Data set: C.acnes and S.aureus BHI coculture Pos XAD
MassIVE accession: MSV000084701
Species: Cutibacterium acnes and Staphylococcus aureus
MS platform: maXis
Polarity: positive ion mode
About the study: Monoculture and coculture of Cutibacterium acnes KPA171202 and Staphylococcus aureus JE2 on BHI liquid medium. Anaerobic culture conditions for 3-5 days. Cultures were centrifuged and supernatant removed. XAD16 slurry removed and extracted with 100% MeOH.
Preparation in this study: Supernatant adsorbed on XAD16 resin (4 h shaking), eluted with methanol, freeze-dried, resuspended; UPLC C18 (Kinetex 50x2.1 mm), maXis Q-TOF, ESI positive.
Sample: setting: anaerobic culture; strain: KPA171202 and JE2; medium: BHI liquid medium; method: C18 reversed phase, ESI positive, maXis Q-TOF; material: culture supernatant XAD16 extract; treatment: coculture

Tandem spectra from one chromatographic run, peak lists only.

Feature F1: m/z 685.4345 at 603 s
- 195.113 (6)
- 209.167 (5)
- 211.006 (4)
- 215.140 (10)
- 230.115 (6)
- 279.129 (4)
- 289.140 (4)
- 294.178 (4)
- 326.202 (4)
- 363.257 (4)
- 409.241 (13)
- 410.247 (8)
- 441.232 (5)
- 459.195 (8)
- 469.240 (6)
- 683.342 (5)
- 683.375 (6)
- 685.439 (100)

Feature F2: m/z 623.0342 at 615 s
- 204.976 (6)
- 269.936 (6)
- 289.947 (9)
- 331.945 (9)
- 351.958 (15)
- 373.960 (8)
- 393.969 (26)
- 395.970 (5)
- 413.976 (15)
- 415.971 (17)
- 455.986 (25)
- 457.985 (7)
- 475.995 (24)
- 477.988 (54)
- 540.006 (100)
- 541.015 (13)
- 558.018 (32)
- 623.031 (97)

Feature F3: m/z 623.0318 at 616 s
- 245.934 (6)
- 269.938 (5)
- 289.944 (8)
- 331.954 (12)
- 333.948 (6)
- 351.955 (11)
- 352.941 (6)
- 393.969 (24)
- 395.969 (6)
- 413.975 (18)
- 415.973 (14)
- 455.989 (24)
- 475.992 (23)
- 477.989 (46)
- 540.005 (100)
- 541.006 (12)
- 558.016 (31)
- 623.031 (97)

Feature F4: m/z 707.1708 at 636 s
- 167.056 (11)
- 223.060 (9)
- 224.062 (9)
- 225.059 (13)
- 285.011 (12)
- 286.010 (15)
- 287.002 (11)
- 299.061 (21)
- 300.058 (10)
- 301.066 (13)
- 355.066 (15)
- 356.071 (11)
- 357.064 (25)
- 359.027 (12)
- 360.036 (9)
- 361.023 (16)
- 495.261 (13)
- 707.169 (100)

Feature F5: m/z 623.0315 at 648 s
- 329.955 (7)
- 331.956 (12)
- 351.958 (14)
- 353.953 (6)
- 371.962 (5)
- 391.969 (6)
- 393.970 (22)
- 395.968 (5)
- 411.977 (6)
- 413.979 (8)
- 415.968 (9)
- 455.986 (20)
- 475.993 (23)
- 477.989 (44)
- 540.006 (95)
- 541.010 (8)
- 558.006 (25)
- 623.034 (100)

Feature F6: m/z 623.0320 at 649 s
- 269.940 (5)
- 289.939 (7)
- 291.938 (7)
- 331.952 (9)
- 349.969 (5)
- 351.955 (12)
- 393.968 (18)
- 413.975 (9)
- 415.970 (14)
- 455.937 (5)
- 455.989 (23)
- 475.990 (23)
- 477.986 (35)
- 540.005 (100)
- 541.011 (19)
- 557.961 (5)
- 558.015 (38)
- 623.033 (92)

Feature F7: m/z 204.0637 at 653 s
- 138.050 (23)
- 140.096 (24)
- 156.172 (48)
- 159.094 (32)
- 163.033 (22)
- 163.124 (23)
- 164.092 (24)
- 169.071 (27)
- 170.080 (41)
- 188.040 (100)
- 189.038 (27)
- 190.037 (34)
- 204.065 (79)

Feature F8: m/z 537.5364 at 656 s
- 281.290 (11)
- 282.278 (100)
- 283.282 (33)
- 284.289 (3)
- 299.305 (22)
- 300.314 (3)
- 348.105 (2)

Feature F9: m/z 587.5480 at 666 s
- 99.046 (5)
- 212.072 (4)
- 350.122 (4)
- 366.179 (4)
- 399.150 (4)
- 587.545 (100)

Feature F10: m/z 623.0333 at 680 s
- 160.996 (7)
- 287.941 (9)
- 289.943 (14)
- 316.204 (8)
- 329.960 (7)
- 331.955 (19)
- 353.969 (7)
- 393.971 (12)
- 413.974 (11)
- 415.965 (13)
- 416.950 (9)
- 455.981 (16)
- 475.998 (20)
- 477.986 (40)
- 540.006 (100)
- 541.009 (10)
- 558.014 (31)
- 623.035 (96)

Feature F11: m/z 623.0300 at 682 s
- 210.053 (9)
- 213.015 (8)
- 247.926 (9)
- 274.930 (8)
- 290.926 (9)
- 331.949 (11)
- 393.970 (22)
- 415.972 (20)
- 455.977 (10)
- 457.986 (9)
- 475.993 (42)
- 477.988 (32)
- 478.973 (9)
- 540.004 (100)
- 541.010 (8)
- 558.019 (32)
- 559.009 (8)
- 623.034 (63)

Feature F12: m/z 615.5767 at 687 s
- 176.061 (5)
- 205.047 (4)
- 242.118 (6)
- 268.136 (4)
- 295.140 (5)
- 315.121 (5)
- 548.302 (4)
- 559.517 (15)
- 615.580 (100)

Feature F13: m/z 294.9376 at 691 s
- 131.005 (18)
- 145.061 (7)
- 158.966 (11)
- 159.839 (7)
- 164.995 (10)
- 176.064 (7)
- 221.169 (18)
- 229.044 (10)
- 240.154 (8)
- 247.149 (9)
- 248.143 (11)
- 249.161 (100)
- 250.163 (27)
- 252.055 (8)
- 254.276 (11)
- 266.205 (7)

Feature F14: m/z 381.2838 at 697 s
- 112.077 (12)
- 126.091 (20)
- 180.102 (30)
- 206.122 (12)
- 225.165 (12)
- 234.111 (37)
- 235.109 (13)
- 235.129 (10)
- 236.126 (23)
- 263.140 (15)
- 265.152 (11)
- 279.171 (22)
- 291.170 (80)
- 292.175 (18)
- 308.235 (11)
- 336.226 (81)
- 337.229 (18)
- 381.282 (100)

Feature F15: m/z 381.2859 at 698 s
- 126.092 (11)
- 157.137 (10)
- 176.068 (14)
- 178.081 (6)
- 194.079 (10)
- 206.116 (11)
- 225.160 (7)
- 234.113 (27)
- 235.114 (7)
- 236.129 (9)
- 263.134 (16)
- 263.171 (8)
- 279.166 (12)
- 291.167 (48)
- 292.172 (8)
- 336.225 (69)
- 337.229 (18)
- 381.283 (100)

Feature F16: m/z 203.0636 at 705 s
- 110.085 (6)
- 112.075 (5)
- 121.078 (6)
- 159.093 (6)
- 169.077 (8)
- 186.047 (6)
- 186.100 (6)
- 188.044 (14)
- 203.064 (100)

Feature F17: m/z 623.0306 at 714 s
- 164.996 (12)
- 251.021 (10)
- 269.937 (15)
- 274.934 (9)
- 287.951 (14)
- 292.981 (12)
- 333.942 (19)
- 393.972 (22)
- 413.978 (34)
- 415.971 (17)
- 416.956 (14)
- 455.981 (15)
- 475.996 (21)
- 477.982 (50)
- 520.993 (9)
- 540.009 (93)
- 558.009 (30)
- 623.035 (100)

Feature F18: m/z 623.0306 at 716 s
- 132.095 (10)
- 176.037 (13)
- 206.011 (9)
- 289.942 (27)
- 309.967 (9)
- 311.942 (13)
- 329.967 (11)
- 353.952 (9)
- 393.978 (16)
- 415.969 (12)
- 455.981 (14)
- 461.147 (9)
- 475.996 (8)
- 477.988 (40)
- 540.010 (100)
- 541.009 (12)
- 558.007 (11)
- 623.033 (70)

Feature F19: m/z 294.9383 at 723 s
- 125.072 (7)
- 131.009 (6)
- 137.070 (5)
- 164.995 (15)
- 165.064 (4)
- 193.135 (15)
- 195.101 (4)
- 221.159 (26)
- 237.106 (4)
- 239.141 (5)
- 247.143 (5)
- 248.140 (5)
- 249.161 (100)
- 250.158 (16)
- 251.033 (5)
- 251.133 (4)
- 266.146 (5)
- 293.173 (6)

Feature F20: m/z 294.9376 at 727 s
- 125.071 (22)
- 127.075 (5)
- 131.004 (13)
- 137.071 (6)
- 158.964 (8)
- 164.997 (6)
- 182.130 (5)
- 193.138 (6)
- 221.164 (29)
- 222.200 (6)
- 248.135 (7)
- 249.157 (100)
- 250.129 (5)
- 250.158 (14)
- 250.964 (5)
- 252.121 (5)
- 292.201 (5)
- 293.199 (6)

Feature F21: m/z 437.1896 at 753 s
- 175.034 (18)
- 206.116 (7)
- 307.206 (6)
- 321.058 (6)
- 374.151 (6)
- 375.160 (6)
- 390.241 (7)
- 391.160 (6)
- 391.231 (10)
- 435.183 (6)
- 435.302 (6)
- 437.189 (100)

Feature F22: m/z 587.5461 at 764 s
- 132.987 (4)
- 162.051 (4)
- 165.024 (4)
- 175.035 (18)
- 175.065 (5)
- 176.053 (4)
- 197.081 (4)
- 231.065 (6)
- 238.014 (5)
- 273.113 (6)
- 308.290 (4)
- 321.195 (5)
- 341.125 (5)
- 413.146 (4)
- 437.196 (8)
- 438.202 (4)
- 520.247 (5)
- 587.547 (100)

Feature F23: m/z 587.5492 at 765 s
- 164.072 (4)
- 175.033 (4)
- 250.142 (5)
- 280.083 (4)
- 330.123 (9)
- 337.000 (4)
- 410.196 (5)
- 437.197 (5)
- 438.202 (5)
- 451.229 (4)
- 535.486 (4)
- 584.280 (5)
- 587.546 (100)

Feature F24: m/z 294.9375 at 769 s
- 111.114 (7)
- 131.005 (9)
- 136.114 (7)
- 137.069 (12)
- 164.995 (9)
- 203.072 (7)
- 221.165 (35)
- 222.165 (13)
- 237.107 (14)
- 249.116 (10)
- 249.161 (100)
- 250.160 (29)
- 251.037 (13)
- 293.179 (11)

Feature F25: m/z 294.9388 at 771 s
- 125.067 (11)
- 140.956 (5)
- 158.962 (9)
- 179.067 (6)
- 180.061 (5)
- 216.010 (12)
- 221.123 (8)
- 221.165 (27)
- 236.139 (7)
- 247.147 (7)
- 249.159 (100)
- 250.163 (14)
- 251.035 (9)
- 251.156 (5)
- 254.283 (5)
- 292.216 (5)
- 293.166 (9)
- 293.207 (6)

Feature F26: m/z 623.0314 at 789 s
- 289.944 (6)
- 290.926 (5)
- 309.949 (5)
- 331.952 (10)
- 351.958 (9)
- 393.969 (20)
- 395.968 (6)
- 413.974 (14)
- 415.975 (16)
- 455.987 (20)
- 457.980 (7)
- 475.991 (19)
- 477.989 (45)
- 540.008 (92)
- 541.008 (10)
- 558.018 (32)
- 559.017 (5)
- 623.031 (100)

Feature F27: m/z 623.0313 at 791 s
- 289.942 (6)
- 331.950 (8)
- 333.949 (5)
- 351.960 (7)
- 393.971 (18)
- 395.965 (5)
- 413.974 (12)
- 415.973 (13)
- 455.986 (15)
- 457.984 (7)
- 475.992 (19)
- 477.987 (32)
- 478.990 (6)
- 540.005 (100)
- 541.006 (14)
- 558.016 (29)
- 559.023 (4)
- 623.033 (97)

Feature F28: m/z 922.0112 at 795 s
- 136.077 (6)
- 173.103 (5)
- 274.084 (11)
- 292.103 (8)
- 331.168 (6)
- 401.013 (6)
- 443.679 (5)
- 596.141 (6)
- 618.838 (6)
- 622.024 (10)
- 735.052 (6)
- 776.585 (7)
- 782.090 (6)
- 814.186 (6)
- 836.324 (7)
- 840.161 (6)
- 854.841 (7)
- 922.007 (100)

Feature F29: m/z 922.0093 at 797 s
- 138.058 (10)
- 184.072 (5)
- 243.135 (6)
- 245.112 (6)
- 263.002 (6)
- 269.167 (5)
- 274.093 (14)
- 292.102 (5)
- 393.180 (5)
- 607.903 (5)
- 622.026 (5)
- 713.035 (6)
- 719.288 (5)
- 794.519 (7)
- 823.066 (6)
- 866.311 (5)
- 895.743 (5)
- 922.012 (100)

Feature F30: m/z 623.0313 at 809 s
- 289.942 (7)
- 291.939 (4)
- 331.951 (12)
- 351.958 (8)
- 353.957 (6)
- 393.971 (23)
- 413.974 (15)
- 415.971 (13)
- 455.986 (22)
- 457.983 (5)
- 475.993 (26)
- 477.990 (48)
- 478.983 (5)
- 540.006 (99)
- 541.009 (11)
- 558.016 (31)
- 559.023 (5)
- 623.033 (100)

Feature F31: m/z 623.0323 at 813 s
- 289.942 (7)
- 291.937 (5)
- 331.953 (14)
- 333.947 (5)
- 351.958 (10)
- 393.970 (25)
- 395.966 (5)
- 413.977 (14)
- 415.972 (13)
- 455.988 (19)
- 457.981 (7)
- 475.994 (24)
- 477.988 (41)
- 478.987 (6)
- 540.007 (100)
- 541.009 (10)
- 558.015 (35)
- 623.033 (96)

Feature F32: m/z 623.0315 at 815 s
- 331.953 (13)
- 351.959 (8)
- 353.958 (5)
- 373.963 (4)
- 393.969 (20)
- 395.970 (4)
- 413.977 (14)
- 415.974 (15)
- 455.988 (18)
- 457.983 (8)
- 475.993 (23)
- 477.989 (43)
- 478.990 (6)
- 540.006 (99)
- 541.008 (12)
- 558.019 (30)
- 559.019 (4)
- 623.031 (100)

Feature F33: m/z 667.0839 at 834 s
- 475.993 (3)
- 477.993 (5)
- 539.961 (3)
- 540.003 (11)
- 557.981 (2)
- 622.028 (100)
- 623.039 (13)
- 624.030 (3)
